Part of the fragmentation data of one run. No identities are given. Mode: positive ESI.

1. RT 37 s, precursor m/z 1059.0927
strong (>30%): 121.0638 138.0893 922.0115
medium (5-30%): 112.8962 122.0658 136.0603 139.0938 204.0579 322.0501 922.1270 923.0114 924.0007 925.0410

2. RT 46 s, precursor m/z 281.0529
strong (>30%): 135.0298 152.0557
medium (5-30%): 103.0532 110.0338 110.0581 110.0998 118.0844 120.0795 151.0813 153.0395

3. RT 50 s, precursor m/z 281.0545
strong (>30%): 135.0295 152.0562
medium (5-30%): 58.0512 97.0649 110.0330 115.0518 120.0801 150.0773 151.0287 153.0388 170.9185 177.0618 182.0615 203.9979
weak (<5%): 91.0517 136.0615

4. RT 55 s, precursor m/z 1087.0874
strong (>30%): 922.0068
medium (5-30%): 148.0727 166.0851 168.0418 291.0469 792.4180 922.1432 923.0098 923.4186 924.0107 993.5645
weak (<5%): 290.0819 306.0573 322.0499

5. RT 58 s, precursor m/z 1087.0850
strong (>30%): 922.0069
medium (5-30%): 120.0802 166.0503 166.0834 167.0897 168.0871 923.0179
weak (<5%): 188.0754 291.0493 299.0220 306.0666 322.0518 922.1487 924.0244 982.5856 1024.8881

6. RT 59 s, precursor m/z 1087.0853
strong (>30%): 922.0084
medium (5-30%): 120.0799 166.0852 923.0106 923.9893
weak (<5%): 112.8972 167.0899 168.0381 291.0522 922.9409 923.2063

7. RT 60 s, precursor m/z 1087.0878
strong (>30%): 922.0079 923.0121
medium (5-30%): 46.0737 166.0870 168.0304 174.0381 290.0823 291.0498 408.9937
weak (<5%): 120.0796 306.0515 924.0108 926.4789

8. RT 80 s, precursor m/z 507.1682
strong (>30%): 265.0824
medium (5-30%): 117.0670 127.0465 130.9956 149.0312 164.1468 164.9296 164.9500 266.0793 267.0927 267.9348 292.1665 323.9006 340.0932 345.0306 351.0121 362.0846 375.0286 390.8009 438.9211 443.0286 468.1527

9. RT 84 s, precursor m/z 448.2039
strong (>30%): 188.0692
medium (5-30%): 112.0480 118.0670 129.0710 136.9288 144.0772 145.0954 149.0223 159.0875 160.8575 189.0771 205.0969 212.9724 228.1263 266.0830 297.1480 341.2523 383.1986 413.0437 432.1959 442.7061
weak (<5%): 190.1666

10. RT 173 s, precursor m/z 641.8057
strong (>30%): 471.7166 556.7500 557.2550
medium (5-30%): 86.0581 127.0878 143.1166 171.0771 268.1304 276.1178 423.1997 472.2166 500.7328 551.2797 557.7522 641.8000
weak (<5%): 171.1420 341.1813 390.1607 423.6888 472.7193 558.2390 632.8045

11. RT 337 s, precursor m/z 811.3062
strong (>30%): 425.1328
medium (5-30%): 152.0565 156.1080 184.0753 185.0724 291.0463 293.1833 327.2254 347.9237 393.8997 409.1612 410.1621 413.0602 427.0049 427.1223 442.8780 528.2040 611.0952 623.1837 669.0714 758.3890 795.8461

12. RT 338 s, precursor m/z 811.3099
strong (>30%): 409.1600 425.1361 426.1388 427.1339
medium (5-30%): 184.0706 186.0744 279.0024 279.9163 288.8023 366.8474 367.2476 371.0589 373.1909 402.1486 422.1637 498.9261 502.8811 509.9938 524.6832 622.8168 722.8768 758.6904

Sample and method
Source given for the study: Homo sapiens
MS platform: maXis
Preparation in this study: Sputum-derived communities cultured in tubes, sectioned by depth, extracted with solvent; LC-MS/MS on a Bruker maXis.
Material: sputum culture section
Treatment: tobramycin
Dataset: 3D WinCF Tubes
Repository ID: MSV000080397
